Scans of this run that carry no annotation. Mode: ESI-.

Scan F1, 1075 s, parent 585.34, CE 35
productMz = { 235.16, 367.18, 368.26, 404.99, 409.14, 422.43, 423.12, 424.13, 538.79, 539.90 };
intensity = { 836, 10000, 2357, 626, 2771, 610, 4351, 851, 3235, 685 };

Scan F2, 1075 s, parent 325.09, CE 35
productMz = { 118.94, 162.95, 163.96, 266.28, 266.90 };
intensity = { 648, 10000, 730, 143, 343 };

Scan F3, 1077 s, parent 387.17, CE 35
productMz = { 162.99, 164.05, 225.03, 328.86, 341.12, 342.17, 343.41, 347.89, 369.13, 370.07 };
intensity = { 10000, 1218, 568, 519, 1792, 478, 466, 1328, 2328, 496 };

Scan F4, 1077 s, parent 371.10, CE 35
productMz = { 162.98, 286.88, 287.89, 302.69, 303.93, 311.91, 324.93, 326.05, 326.71, 327.77 };
intensity = { 645, 1499, 248, 230, 297, 345, 10000, 660, 638, 370 };

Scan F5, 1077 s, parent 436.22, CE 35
productMz = { 159.07, 228.20, 274.11, 303.18, 366.72, 389.13, 390.19, 391.06, 418.19, 419.30 };
intensity = { 1115, 6899, 4731, 2664, 1853, 1688, 4641, 1753, 10000, 2620 };

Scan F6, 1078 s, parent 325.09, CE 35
productMz = { 119.03, 162.96, 164.02, 256.82, 266.81, 278.90 };
intensity = { 537, 10000, 598, 139, 417, 112 };

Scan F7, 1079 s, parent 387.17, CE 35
productMz = { 163.00, 164.07, 224.98, 292.93, 318.88, 341.02, 341.98, 343.95, 347.90, 369.06 };
intensity = { 10000, 1185, 783, 453, 534, 1238, 709, 492, 1157, 2465 };

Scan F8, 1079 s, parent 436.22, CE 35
productMz = { 159.06, 228.19, 274.07, 303.06, 366.79, 388.92, 390.10, 391.14, 418.15, 419.20 };
intensity = { 1028, 6538, 4341, 3567, 2220, 1681, 3069, 1310, 10000, 3594 };

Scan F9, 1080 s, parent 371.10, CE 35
productMz = { 163.06, 235.88, 286.85, 304.13, 312.01, 324.96, 326.00, 326.75, 327.90, 352.35 };
intensity = { 820, 275, 1818, 189, 255, 10000, 495, 996, 257, 203 };

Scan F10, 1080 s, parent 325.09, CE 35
productMz = { 118.99, 162.90, 163.91, 256.84, 266.85, 278.92, 279.83, 280.84 };
intensity = { 607, 10000, 601, 124, 428, 129, 131, 170 };

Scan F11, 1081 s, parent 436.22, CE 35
productMz = { 228.12, 229.14, 274.13, 303.09, 366.86, 388.86, 390.08, 391.03, 418.15, 419.19 };
intensity = { 5684, 747, 3550, 2649, 933, 1589, 2749, 1206, 10000, 2065 };

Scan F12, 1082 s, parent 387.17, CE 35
productMz = { 162.99, 164.00, 225.03, 293.02, 318.72, 341.07, 344.02, 347.79, 369.07, 370.03 };
intensity = { 10000, 1350, 614, 503, 461, 1294, 624, 997, 2646, 572 };

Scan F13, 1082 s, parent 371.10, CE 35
productMz = { 163.05, 235.83, 286.88, 302.88, 303.91, 324.97, 326.09, 326.82, 327.73, 352.89 };
intensity = { 729, 256, 2028, 237, 238, 10000, 662, 828, 745, 282 };

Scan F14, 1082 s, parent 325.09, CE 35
productMz = { 119.06, 162.98, 164.07, 266.80 };
intensity = { 684, 10000, 684, 406 };

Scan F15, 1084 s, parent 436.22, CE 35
productMz = { 131.98, 159.08, 228.10, 274.12, 303.17, 366.86, 388.91, 390.05, 418.11, 419.21 };
intensity = { 613, 724, 5005, 3088, 2202, 1003, 1160, 2222, 10000, 1808 };

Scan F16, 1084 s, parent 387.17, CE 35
productMz = { 163.07, 164.08, 224.89, 292.99, 318.95, 340.81, 344.06, 347.78, 369.08, 370.17 };
intensity = { 10000, 913, 502, 457, 350, 1201, 443, 572, 2812, 416 };

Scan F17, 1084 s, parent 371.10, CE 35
productMz = { 163.04, 209.03, 235.92, 286.72, 312.97, 323.69, 324.95, 325.89, 326.74, 327.66 };
intensity = { 692, 284, 269, 1464, 217, 238, 10000, 377, 975, 209 };

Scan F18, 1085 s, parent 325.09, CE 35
productMz = { 119.02, 162.93, 164.03, 265.73, 266.73, 281.01 };
intensity = { 654, 10000, 688, 110, 400, 102 };

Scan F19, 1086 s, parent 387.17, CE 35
productMz = { 162.99, 163.99, 224.92, 293.00, 329.01, 341.00, 342.09, 344.02, 347.68, 369.16 };
intensity = { 10000, 1157, 366, 387, 400, 656, 484, 450, 781, 1730 };

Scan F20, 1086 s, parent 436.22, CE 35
productMz = { 228.15, 274.11, 303.17, 366.76, 368.90, 388.86, 390.01, 390.92, 418.16, 419.16 };
intensity = { 5566, 4114, 2795, 1199, 979, 1567, 2844, 1351, 10000, 2032 };

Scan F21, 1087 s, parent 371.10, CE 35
productMz = { 163.09, 235.88, 286.86, 303.82, 312.98, 314.91, 324.96, 326.14, 326.88, 327.89 };
intensity = { 701, 305, 1967, 356, 318, 330, 10000, 811, 845, 341 };

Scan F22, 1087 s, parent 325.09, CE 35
productMz = { 118.99, 162.94, 163.89, 266.61, 278.82 };
intensity = { 567, 10000, 598, 372, 136 };

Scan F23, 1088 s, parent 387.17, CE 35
productMz = { 163.01, 164.06, 225.05, 341.04, 342.05, 342.99, 343.97, 347.78, 369.07, 370.10 };
intensity = { 10000, 854, 593, 967, 349, 381, 558, 880, 2751, 589 };

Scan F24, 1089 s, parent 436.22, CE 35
productMz = { 228.10, 274.15, 303.22, 366.74, 368.79, 388.96, 390.06, 391.02, 418.25, 419.33 };
intensity = { 5796, 4568, 3972, 1986, 1461, 2061, 3687, 1475, 10000, 2284 };

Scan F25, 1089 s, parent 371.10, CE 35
productMz = { 163.00, 209.03, 235.90, 286.93, 312.00, 313.01, 324.92, 325.89, 326.85, 327.89 };
intensity = { 742, 322, 496, 2111, 269, 239, 10000, 387, 1053, 476 };

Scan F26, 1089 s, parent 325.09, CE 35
productMz = { 118.91, 162.92, 164.01, 265.99, 266.84, 278.81, 279.87 };
intensity = { 493, 10000, 778, 154, 303, 109, 127 };

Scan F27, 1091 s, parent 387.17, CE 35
productMz = { 163.03, 164.08, 225.08, 318.97, 341.06, 342.14, 344.06, 347.89, 369.16, 370.17 };
intensity = { 10000, 869, 753, 490, 964, 361, 682, 1042, 2615, 422 };

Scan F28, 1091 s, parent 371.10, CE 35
productMz = { 162.94, 209.03, 235.89, 286.95, 312.96, 323.86, 325.07, 326.04, 326.82, 327.88 };
intensity = { 1068, 338, 353, 2522, 407, 369, 10000, 367, 1344, 575 };

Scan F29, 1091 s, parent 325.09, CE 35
productMz = { 118.92, 162.97, 163.98, 256.87, 266.84, 278.06, 278.97, 280.95 };
intensity = { 605, 10000, 601, 150, 380, 112, 109, 120 };

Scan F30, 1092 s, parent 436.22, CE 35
productMz = { 228.09, 274.17, 303.18, 350.84, 366.90, 368.84, 388.93, 390.05, 391.05, 418.14 };
intensity = { 7007, 3223, 2471, 3010, 5400, 3311, 5776, 3770, 2864, 10000 };

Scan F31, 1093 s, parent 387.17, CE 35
productMz = { 162.99, 164.11, 225.02, 318.93, 340.99, 341.85, 344.04, 347.93, 369.02, 370.14 };
intensity = { 10000, 1176, 449, 374, 602, 335, 396, 807, 3069, 697 };

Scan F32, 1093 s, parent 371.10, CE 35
productMz = { 163.07, 235.98, 286.88, 287.90, 304.00, 311.94, 324.93, 325.77, 326.59, 327.72 };
intensity = { 796, 364, 2068, 199, 287, 218, 10000, 457, 1158, 657 };

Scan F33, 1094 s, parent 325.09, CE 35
productMz = { 118.96, 162.95, 164.02, 256.98, 266.90, 281.03 };
intensity = { 487, 10000, 722, 174, 396, 117 };

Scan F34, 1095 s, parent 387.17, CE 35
productMz = { 163.00, 164.06, 225.07, 318.83, 341.08, 342.00, 344.04, 347.93, 369.07, 370.10 };
intensity = { 10000, 990, 552, 490, 448, 459, 365, 629, 2435, 609 };

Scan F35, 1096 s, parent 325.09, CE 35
productMz = { 118.96, 162.95, 164.01, 265.92, 266.87, 279.90 };
intensity = { 476, 10000, 695, 168, 369, 104 };

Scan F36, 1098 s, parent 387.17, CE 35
productMz = { 162.98, 164.01, 225.01, 328.83, 341.09, 341.99, 343.98, 347.87, 369.05, 370.03 };
intensity = { 10000, 1006, 395, 276, 864, 284, 368, 625, 3254, 373 };

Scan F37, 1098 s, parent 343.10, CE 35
productMz = { 136.93, 162.03, 178.93, 180.36, 181.00, 182.00, 284.18, 284.96, 296.82 };
intensity = { 775, 184, 272, 1016, 10000, 945, 117, 155, 175 };

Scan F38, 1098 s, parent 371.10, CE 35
productMz = { 163.06, 190.10, 235.85, 286.78, 312.88, 324.94, 325.95, 326.72, 327.86, 353.04 };
intensity = { 864, 260, 499, 1989, 344, 10000, 928, 1031, 513, 231 };

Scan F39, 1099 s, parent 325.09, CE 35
productMz = { 119.04, 162.94, 163.91, 256.82, 266.93 };
intensity = { 513, 10000, 883, 119, 380 };

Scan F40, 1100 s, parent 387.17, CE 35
productMz = { 163.03, 164.06, 206.96, 225.09, 318.95, 341.11, 344.15, 347.77, 369.08, 370.13 };
intensity = { 10000, 1367, 348, 500, 369, 540, 328, 581, 2386, 460 };

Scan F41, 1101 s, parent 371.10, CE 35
productMz = { 162.96, 208.78, 235.92, 286.79, 313.04, 324.14, 325.02, 325.86, 326.85, 327.79 };
intensity = { 712, 286, 643, 2102, 287, 583, 10000, 636, 943, 908 };

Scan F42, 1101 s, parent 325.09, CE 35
productMz = { 119.00, 162.89, 164.02, 256.91, 266.77, 279.89, 280.92, 307.02 };
intensity = { 511, 10000, 749, 140, 311, 101, 161, 135 };

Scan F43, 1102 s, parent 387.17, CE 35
productMz = { 163.08, 164.10, 225.09, 318.89, 341.07, 342.12, 347.81, 349.80, 369.08, 370.13 };
intensity = { 10000, 950, 558, 371, 581, 319, 727, 197, 2368, 673 };

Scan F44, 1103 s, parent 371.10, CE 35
productMz = { 163.04, 235.97, 286.91, 302.94, 312.96, 323.69, 325.10, 326.06, 326.81, 327.94 };
intensity = { 668, 514, 2258, 338, 327, 324, 10000, 1086, 906, 644 };

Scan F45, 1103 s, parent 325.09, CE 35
productMz = { 119.00, 162.98, 164.02, 256.94, 266.79, 268.94, 278.81, 279.90 };
intensity = { 725, 10000, 609, 154, 450, 118, 233, 116 };

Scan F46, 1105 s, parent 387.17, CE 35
productMz = { 163.01, 164.09, 206.89, 318.07, 318.98, 341.00, 344.03, 347.94, 369.07, 370.20 };
intensity = { 10000, 1262, 401, 367, 400, 643, 507, 699, 2732, 470 };

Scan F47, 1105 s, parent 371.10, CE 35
productMz = { 163.03, 235.86, 286.73, 303.87, 323.77, 324.95, 325.97, 326.70, 327.62, 352.84 };
intensity = { 817, 435, 2410, 415, 358, 10000, 1135, 1085, 488, 322 };

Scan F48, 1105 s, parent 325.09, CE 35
productMz = { 119.06, 162.96, 163.98, 256.89, 266.80, 278.96 };
intensity = { 565, 10000, 770, 157, 448, 188 };

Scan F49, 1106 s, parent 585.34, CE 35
productMz = { 215.13, 364.74, 367.15, 368.25, 409.20, 421.16, 516.79, 537.90, 538.92, 539.94 };
intensity = { 803, 800, 10000, 1290, 2057, 681, 1119, 909, 3247, 822 };

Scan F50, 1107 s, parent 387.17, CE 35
productMz = { 162.99, 164.10, 225.05, 318.92, 340.99, 341.96, 344.04, 347.89, 369.03, 370.08 };
intensity = { 10000, 881, 379, 299, 540, 300, 295, 673, 2612, 423 };

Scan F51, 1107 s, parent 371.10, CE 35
productMz = { 163.07, 235.92, 283.13, 286.88, 302.87, 323.83, 325.01, 326.19, 326.82, 327.90 };
intensity = { 824, 366, 486, 2498, 299, 294, 10000, 422, 794, 460 };

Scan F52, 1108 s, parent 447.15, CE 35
productMz = { 241.03, 305.08, 347.86, 378.69, 387.12, 388.15, 399.68, 401.03, 401.99, 409.12 };
intensity = { 228, 193, 231, 425, 1464, 343, 313, 10000, 3367, 364 };

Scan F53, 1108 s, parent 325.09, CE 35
productMz = { 119.01, 162.93, 163.96, 266.88, 278.97, 280.92 };
intensity = { 510, 10000, 763, 509, 148, 134 };

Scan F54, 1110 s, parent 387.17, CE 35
productMz = { 163.03, 164.00, 207.10, 225.14, 340.97, 343.27, 344.17, 347.83, 369.13, 370.20 };
intensity = { 10000, 760, 299, 473, 778, 304, 459, 667, 2313, 653 };

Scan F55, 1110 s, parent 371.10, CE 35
productMz = { 162.98, 209.10, 283.01, 286.85, 303.12, 304.06, 324.97, 325.97, 326.81, 327.80 };
intensity = { 463, 419, 555, 2358, 452, 453, 10000, 495, 928, 482 };

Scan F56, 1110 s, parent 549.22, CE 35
productMz = { 220.93, 387.21, 464.87, 480.17, 480.87, 502.83, 503.77, 504.85, 530.47, 531.20 };
intensity = { 4094, 7729, 2673, 2954, 3594, 7056, 4131, 4636, 2734, 10000 };

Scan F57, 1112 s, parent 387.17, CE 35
productMz = { 163.05, 164.15, 224.96, 318.82, 341.04, 342.12, 344.14, 347.97, 369.11, 370.18 };
intensity = { 10000, 1149, 450, 309, 739, 353, 344, 520, 2903, 880 };

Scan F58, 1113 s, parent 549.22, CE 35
productMz = { 325.05, 387.14, 465.99, 480.83, 502.13, 502.86, 504.14, 504.95, 531.11, 532.09 };
intensity = { 2920, 7090, 2922, 3264, 9282, 10000, 7046, 7271, 8813, 3665 };

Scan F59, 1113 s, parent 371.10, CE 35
productMz = { 163.10, 208.77, 235.81, 283.05, 286.85, 311.97, 324.96, 326.11, 326.79, 327.86 };
intensity = { 860, 356, 505, 685, 3481, 448, 10000, 815, 1083, 618 };

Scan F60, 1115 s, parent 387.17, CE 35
productMz = { 112.88, 163.03, 164.11, 225.08, 318.62, 340.87, 344.00, 347.94, 369.05, 370.11 };
intensity = { 218, 10000, 1180, 358, 397, 665, 408, 548, 2539, 515 };

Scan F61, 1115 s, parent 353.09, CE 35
productMz = { 135.03, 172.93, 179.02, 179.97, 191.01, 192.03, 293.90, 294.92, 297.03 };
intensity = { 149, 1196, 1109, 115, 10000, 656, 102, 417, 124 };

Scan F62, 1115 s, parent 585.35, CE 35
productMz = { 215.19, 235.19, 367.16, 368.23, 409.12, 516.43, 517.09, 538.12, 538.89, 539.78 };
intensity = { 579, 1187, 10000, 1855, 2261, 609, 816, 672, 3630, 872 };

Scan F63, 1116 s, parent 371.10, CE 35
productMz = { 163.05, 208.88, 235.88, 286.86, 302.84, 303.97, 324.95, 326.24, 326.91, 327.75 };
intensity = { 870, 607, 802, 3247, 468, 609, 10000, 1735, 1107, 954 };

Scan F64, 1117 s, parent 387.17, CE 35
productMz = { 161.04, 163.00, 164.04, 225.12, 318.97, 341.05, 342.07, 347.90, 369.07, 369.99 };
intensity = { 272, 10000, 1172, 553, 287, 1345, 525, 511, 3337, 374 };

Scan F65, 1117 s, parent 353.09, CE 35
productMz = { 135.09, 172.99, 179.04, 190.99, 192.07, 293.96, 294.89, 297.00 };
intensity = { 131, 966, 881, 10000, 696, 124, 327, 115 };

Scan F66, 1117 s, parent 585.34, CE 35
productMz = { 235.08, 365.14, 367.12, 368.17, 409.08, 515.97, 516.76, 537.72, 538.84, 539.79 };
intensity = { 888, 701, 10000, 2451, 2529, 736, 936, 733, 4880, 922 };

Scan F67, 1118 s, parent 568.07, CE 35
productMz = { 184.98, 207.05, 304.03, 347.15, 347.84, 498.88, 500.72, 520.87, 521.79, 522.87 };
intensity = { 1298, 2397, 1620, 1260, 10000, 833, 1159, 1311, 1660, 789 };

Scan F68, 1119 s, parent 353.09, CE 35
productMz = { 135.08, 173.08, 179.06, 190.95, 192.07, 294.97, 296.91 };
intensity = { 105, 634, 792, 10000, 606, 227, 115 };

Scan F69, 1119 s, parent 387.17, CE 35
productMz = { 119.01, 142.98, 163.00, 164.07, 225.09, 341.02, 343.97, 347.83, 369.09, 370.16 };
intensity = { 266, 259, 10000, 845, 465, 613, 300, 888, 2292, 579 };

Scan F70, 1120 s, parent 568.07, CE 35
productMz = { 184.97, 207.03, 218.99, 304.03, 347.18, 347.86, 498.66, 500.83, 520.86, 521.80 };
intensity = { 1348, 2566, 981, 2747, 1412, 10000, 844, 814, 1801, 1676 };

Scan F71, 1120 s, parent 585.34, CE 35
productMz = { 215.12, 234.94, 367.15, 368.27, 409.18, 421.19, 516.90, 537.91, 538.98, 539.87 };
intensity = { 826, 851, 10000, 2432, 3140, 690, 710, 1477, 4434, 1692 };

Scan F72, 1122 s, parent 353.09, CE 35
productMz = { 173.08, 178.97, 190.98, 192.06, 294.91 };
intensity = { 643, 862, 10000, 687, 181 };

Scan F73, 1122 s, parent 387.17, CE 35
productMz = { 163.06, 164.07, 224.88, 225.48, 318.87, 341.06, 344.03, 347.80, 369.08, 370.22 };
intensity = { 10000, 1094, 287, 266, 432, 386, 445, 748, 2241, 470 };

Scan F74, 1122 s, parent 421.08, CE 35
productMz = { 352.15, 352.98, 374.99, 375.97 };
intensity = { 219, 237, 10000, 1145 };

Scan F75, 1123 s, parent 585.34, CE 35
productMz = { 215.16, 235.08, 367.12, 368.20, 409.22, 516.71, 537.67, 538.89, 539.77, 540.81 };
intensity = { 723, 831, 10000, 1930, 2698, 726, 750, 3425, 1392, 530 };

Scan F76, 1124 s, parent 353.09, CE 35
productMz = { 172.96, 179.08, 191.00, 192.00, 294.90 };
intensity = { 566, 649, 10000, 668, 108 };

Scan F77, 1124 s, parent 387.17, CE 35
productMz = { 118.99, 163.04, 164.05, 318.89, 340.98, 342.05, 344.03, 347.85, 369.09, 370.18 };
intensity = { 256, 10000, 969, 628, 622, 514, 468, 814, 2834, 467 };

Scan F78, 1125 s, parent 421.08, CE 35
productMz = { 351.81, 352.87, 374.96, 375.95 };
intensity = { 143, 287, 10000, 1338 };

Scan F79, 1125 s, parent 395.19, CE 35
productMz = { 242.82, 326.08, 326.87, 336.91, 347.89, 349.05, 350.08, 350.85, 359.17, 377.05 };
intensity = { 126, 161, 435, 151, 903, 10000, 1489, 281, 101, 223 };

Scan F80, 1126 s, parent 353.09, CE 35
productMz = { 173.08, 179.00, 191.00, 191.97, 294.95 };
intensity = { 501, 566, 10000, 771, 150 };

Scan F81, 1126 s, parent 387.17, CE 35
productMz = { 163.07, 164.17, 206.92, 318.81, 328.75, 341.03, 344.07, 347.84, 369.06, 370.19 };
intensity = { 10000, 743, 335, 431, 357, 701, 518, 666, 1913, 487 };

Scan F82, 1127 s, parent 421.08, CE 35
productMz = { 352.89, 375.02, 376.00 };
intensity = { 182, 10000, 1201 };

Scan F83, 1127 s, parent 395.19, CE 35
productMz = { 310.75, 326.06, 326.83, 336.90, 347.85, 349.07, 350.11, 350.85, 377.05 };
intensity = { 136, 150, 395, 134, 1052, 10000, 1638, 251, 268 };

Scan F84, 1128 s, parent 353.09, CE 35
productMz = { 135.01, 172.95, 178.99, 191.02, 192.09, 294.92 };
intensity = { 108, 357, 643, 10000, 827, 115 };

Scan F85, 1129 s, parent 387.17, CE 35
productMz = { 118.84, 162.99, 163.98, 329.00, 340.04, 340.98, 342.03, 347.77, 369.06, 370.08 };
intensity = { 225, 10000, 1393, 453, 195, 559, 272, 809, 1985, 700 };

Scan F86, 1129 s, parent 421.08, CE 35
productMz = { 352.94, 375.04, 376.08 };
intensity = { 168, 10000, 1207 };

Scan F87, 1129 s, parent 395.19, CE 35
productMz = { 310.78, 326.72, 333.02, 336.96, 347.88, 349.06, 350.06, 350.78, 376.97 };
intensity = { 120, 418, 188, 219, 775, 10000, 1556, 440, 140 };

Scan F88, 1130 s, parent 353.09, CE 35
productMz = { 173.06, 178.97, 190.99, 191.98, 294.94 };
intensity = { 380, 558, 10000, 675, 112 };

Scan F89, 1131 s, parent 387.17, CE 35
productMz = { 163.06, 164.11, 225.00, 318.94, 341.07, 342.07, 344.07, 347.88, 369.16, 370.20 };
intensity = { 10000, 1381, 512, 531, 791, 583, 359, 568, 1578, 445 };

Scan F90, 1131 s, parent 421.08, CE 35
productMz = { 352.89, 374.97, 375.98 };
intensity = { 127, 10000, 1233 };

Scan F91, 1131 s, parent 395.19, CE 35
productMz = { 326.00, 326.86, 336.87, 347.87, 349.06, 350.07, 350.84, 376.03, 376.96 };
intensity = { 114, 417, 158, 1112, 10000, 1801, 273, 140, 493 };

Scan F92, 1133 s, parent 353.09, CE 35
productMz = { 173.05, 178.91, 190.94, 191.93 };
intensity = { 340, 559, 10000, 736 };

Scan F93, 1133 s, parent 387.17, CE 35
productMz = { 163.08, 164.05, 318.92, 340.98, 342.11, 343.12, 343.98, 347.91, 369.07, 370.11 };
intensity = { 10000, 986, 239, 477, 491, 234, 248, 839, 2097, 630 };

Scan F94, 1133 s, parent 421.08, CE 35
productMz = { 352.94, 374.97, 375.98 };
intensity = { 176, 10000, 1016 };

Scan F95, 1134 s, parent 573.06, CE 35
productMz = { 191.08, 220.87, 347.93, 352.92, 504.75, 525.04, 525.99, 526.81, 527.76, 536.98 };
intensity = { 381, 446, 646, 10000, 331, 569, 518, 842, 370, 320 };

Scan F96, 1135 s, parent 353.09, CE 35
productMz = { 173.03, 178.93, 190.93, 191.95 };
intensity = { 401, 606, 10000, 723 };

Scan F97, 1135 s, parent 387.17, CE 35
productMz = { 163.03, 164.15, 223.96, 225.09, 340.93, 341.92, 343.94, 347.90, 349.93, 369.13 };
intensity = { 10000, 885, 269, 311, 588, 399, 342, 849, 281, 1689 };

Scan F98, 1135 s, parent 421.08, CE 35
productMz = { 352.95, 375.00, 375.97 };
intensity = { 112, 10000, 1351 };

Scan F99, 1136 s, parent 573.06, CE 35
productMz = { 191.11, 347.93, 353.03, 503.14, 504.79, 514.69, 524.95, 526.02, 526.94, 527.96 };
intensity = { 382, 404, 10000, 195, 277, 237, 340, 583, 840, 264 };

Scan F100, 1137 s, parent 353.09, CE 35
productMz = { 173.10, 179.03, 190.96, 191.91 };
intensity = { 255, 535, 10000, 862 };

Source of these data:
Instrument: Thermo Scientific LTQ FT
